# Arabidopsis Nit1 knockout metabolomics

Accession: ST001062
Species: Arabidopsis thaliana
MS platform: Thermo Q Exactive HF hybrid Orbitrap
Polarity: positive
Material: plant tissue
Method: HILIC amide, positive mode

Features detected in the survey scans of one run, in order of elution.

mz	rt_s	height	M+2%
178.1076	503	2.3e6	-
117.0547	503	2.0e6	-
231.1817	503	1.9e6	-
263.1240	503	1.5e6	-
220.0818	503	1.5e6	-
84.0809	503	1.3e6	-
275.1353	503	1.3e6	-
175.0715	503	1.2e6	-
379.1035	503	1.1e6	-
231.1707	503	9.8e5	-
315.1288	503	2.7e6	-
390.1611	503	2.6e6	-
64.0309	503	9.8e5	-
153.0759	503	5.5e6	11
117.0547	504	1.9e6	-
370.0984	504	9.0e5	-
360.1853	504	1.2e6	-
730.1673	505	1.5e6	-
192.1001	505	1.5e6	-
353.0848	505	1.5e6	-
131.1292	505	8.9e5	-
266.1237	505	7.3e6	-
173.0923	505	4.2e6	-
337.1108	505	3.4e6	-
84.0445	505	2.4e6	-
149.0269	505	9.3e5	-
100.0758	506	7.7e6	-
192.0868	506	5.2e6	-
187.1079	506	4.3e6	-
74.0965	506	2.8e6	-
279.1192	506	1.1e6	-
309.1089	506	1.1e6	-
286.1512	506	9.9e5	-
146.1420	506	6.7e6	-
198.1239	506	2.6e6	-
114.1027	506	2.3e6	-
72.0809	506	1.9e6	-
74.0713	506	9.5e5	-
280.0926	507	5.2e6	-
296.0662	507	4.5e6	-
